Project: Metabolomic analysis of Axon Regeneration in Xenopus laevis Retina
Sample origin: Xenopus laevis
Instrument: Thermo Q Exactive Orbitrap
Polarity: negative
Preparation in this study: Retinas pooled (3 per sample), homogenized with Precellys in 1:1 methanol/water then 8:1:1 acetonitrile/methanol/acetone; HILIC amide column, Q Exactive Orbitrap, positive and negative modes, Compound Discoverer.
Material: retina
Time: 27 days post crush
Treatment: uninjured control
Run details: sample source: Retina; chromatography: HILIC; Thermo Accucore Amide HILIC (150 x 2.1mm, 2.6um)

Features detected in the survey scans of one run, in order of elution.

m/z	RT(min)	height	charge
102.9556	5.16	8.0e3	-
137.0080	5.16	4.5e3	-
182.8960	5.21	6.0e3	-
255.8221	5.23	3.2e4	-
158.8458	5.23	3.1e4	-
257.8192	5.23	3.1e4	-
190.9278	5.23	2.2e4	-
132.8668	5.23	1.8e4	-
180.8989	5.23	1.7e4	-
248.9604	5.23	1.4e4	-
159.8442	5.23	1.2e4	-
259.8163	5.23	1.2e4	-
193.8149	5.23	9.9e3	-
150.8857	5.23	5.9e3	-
238.9314	5.23	5.0e3	-
104.9526	5.23	4.7e3	-
80.9735	5.26	3.5e4	-
255.8221	5.32	3.4e4	-
257.8192	5.32	3.0e4	-
180.9723	5.32	2.8e4	-
201.8015	5.32	1.9e4	-
161.8415	5.32	1.8e4	-
248.9604	5.32	1.7e4	-
132.8668	5.32	1.6e4	-
172.8671	5.32	1.5e4	-
166.8323	5.32	1.4e4	-
159.8443	5.32	1.2e4	-
134.8638	5.32	9.8e3	-
92.9267	5.32	9.7e3	-
134.8650	5.32	9.2e3	-
219.8549	5.32	8.6e3	-
221.8520	5.32	8.3e3	-
170.9434	5.32	8.2e3	-
316.9479	5.32	6.5e3	-
187.8604	5.32	5.7e3	-
179.9020	5.32	5.3e3	-
152.8827	5.32	5.1e3	-
136.8620	5.32	5.1e3	-
146.9376	5.32	4.8e3	-
248.8870	5.32	4.2e3	-
258.9159	5.32	4.2e3	-
441.6816	5.32	3.6e3	-
172.9405	5.32	2.5e3	-
259.8162	5.33	1.1e4	-
150.8857	5.33	5.8e3	-
384.9356	5.33	4.7e3	-
127.0002	5.33	3.6e3	-
228.9026	5.33	2.7e3	-
119.9458	5.33	2.6e3	-
170.8700	5.46	2.3e4	-
132.8667	5.46	1.7e4	-
179.9019	5.46	5.4e3	-
105.0180	5.46	4.1e3	-
166.8323	5.49	2.4e4	-
221.8520	5.49	1.1e4	-
219.8550	5.49	9.8e3	-
169.8731	5.49	8.1e3	-
182.8960	5.49	7.8e3	-
136.8620	5.49	6.9e3	-
258.9160	5.49	6.7e3	-
126.8799	5.49	6.2e3	-
136.9088	5.49	5.9e3	-
137.0081	5.49	5.7e3	-
82.9528	5.49	5.4e3	-
123.9009	5.49	4.5e3	-
228.9026	5.49	3.9e3	-
196.9464	5.49	3.9e3	-
218.8737	5.49	3.1e3	-
208.9341	5.49	2.6e3	-
237.8612	5.49	2.6e3	-
84.9499	5.49	2.2e3	-
220.8708	5.49	2.2e3	-
158.8458	5.51	5.0e4	-
190.9278	5.51	4.3e4	-
180.8989	5.51	3.3e4	-
257.8192	5.51	3.2e4	-
255.8221	5.51	2.9e4	-
205.8392	5.51	2.7e4	-
207.8362	5.51	2.7e4	-
201.8015	5.51	2.4e4	-
102.9556	5.51	2.3e4	-
172.8671	5.51	2.3e4	-
208.0642	5.51	2.3e4	-
134.8638	5.51	1.6e4	-
187.8604	5.51	1.4e4	-
92.9267	5.51	1.4e4	-
189.9309	5.51	1.4e4	-
170.9434	5.51	1.4e4	-
159.8443	5.51	1.2e4	-
128.9585	5.51	1.2e4	-
104.9526	5.51	1.1e4	-
174.9553	5.51	1.1e4	-
94.9238	5.51	1.0e4	-
259.8163	5.51	1.0e4	-
248.8870	5.51	9.8e3	-
204.9436	5.51	9.5e3	-
134.8650	5.51	8.9e3	-
92.0057	5.51	8.7e3	-
146.9376	5.51	8.1e3	-
218.0931	5.51	8.1e3	-
209.8333	5.51	8.0e3	-
150.8857	5.51	7.6e3	-
189.8574	5.51	7.4e3	-
238.8580	5.51	6.9e3	-
171.8702	5.51	6.8e3	-
210.0613	5.51	6.8e3	-
152.8828	5.51	5.2e3	-
118.9296	5.51	5.0e3	-
247.8901	5.51	4.4e3	-
119.9458	5.51	4.1e3	-
172.9405	5.51	4.1e3	-
242.9434	5.51	3.7e3	-
194.9146	5.51	3.5e3	-
154.8798	5.51	2.9e3	-
240.8552	5.51	2.9e3	-
250.8841	5.51	2.8e3	-
212.9788	5.51	2.7e3	-
114.9887	5.51	2.6e3	-
210.8418	5.51	2.5e3	-
145.9407	5.51	2.2e3	-
203.8438	5.51	2.2e3	-
190.9278	5.58	1.1e4	-
104.9526	5.58	3.1e3	-
80.9735	5.63	5.5e4	-
102.9556	5.63	3.2e4	-
105.0180	5.63	1.3e4	-
92.9267	5.63	1.2e4	-
92.0057	5.63	1.0e4	-
94.9238	5.63	8.4e3	-
82.9528	5.63	6.6e3	-
218.0931	5.63	4.6e3	-
93.0067	5.63	4.1e3	-
84.9499	5.63	2.9e3	-
180.9723	5.65	4.1e4	1
134.8638	5.65	5.0e3	-
107.9926	5.65	2.3e3	-
326.9035	5.67	3.6e3	-
248.9604	5.68	4.7e4	1
170.9434	5.68	2.0e4	-
316.9479	5.68	1.9e4	-
238.9314	5.68	1.8e4	-
190.9278	5.68	1.6e4	-
128.9585	5.68	1.1e4	-
306.9192	5.68	1.0e4	-
127.0002	5.68	9.8e3	-
258.9159	5.68	8.3e3	-
384.9356	5.68	8.0e3	-
180.8989	5.68	7.6e3	-
228.9026	5.68	6.9e3	-
172.9405	5.68	6.7e3	-
240.9285	5.68	5.8e3	-
374.9066	5.68	5.1e3	-
332.9220	5.68	4.9e3	-
194.9881	5.68	4.9e3	-
129.9747	5.68	4.8e3	-
264.9345	5.68	4.8e3	-
296.8903	5.68	4.4e3	-
196.9464	5.68	4.2e3	-
330.9636	5.68	4.1e3	-
230.8996	5.68	4.1e3	-
174.9553	5.68	3.8e3	-
262.9762	5.68	3.8e3	-
257.9189	5.68	3.5e3	-
364.8778	5.68	3.2e3	-
394.8908	5.68	2.4e3	-
384.8622	5.68	2.3e3	-
398.9511	5.68	2.3e3	-
272.9317	5.68	2.2e3	-
105.0181	5.73	1.2e4	-
160.8411	5.80	2.8e4	-
238.9315	5.80	1.1e4	-
102.9556	5.87	2.0e4	-
162.8381	5.87	1.7e4	-
82.9706	5.87	8.7e3	-
92.0057	5.87	5.6e3	-
93.0067	5.87	2.5e3	-
248.9604	5.91	3.2e4	-
160.8412	5.91	2.6e4	-
170.9434	5.91	1.9e4	-
316.9479	5.91	1.5e4	-
238.9315	5.91	1.4e4	-
306.9193	5.91	7.1e3	-
384.9355	5.91	6.2e3	-
128.9585	5.91	5.7e3	-
374.9067	5.91	5.2e3	-
189.9309	5.91	4.3e3	-
194.9881	5.91	3.9e3	-
330.9638	5.91	3.8e3	-
174.9553	5.91	3.4e3	-
262.9763	5.91	3.1e3	-
442.8943	5.91	2.9e3	-
164.8353	5.93	7.9e3	-
228.9026	5.93	4.7e3	-
160.9145	5.93	3.4e3	-
80.9736	6.03	2.1e4	-
105.0180	6.05	6.0e3	-
137.0081	6.05	4.6e3	-
80.9735	6.15	4.7e4	-
102.9556	6.15	3.0e4	-
92.0057	6.15	1.3e4	-
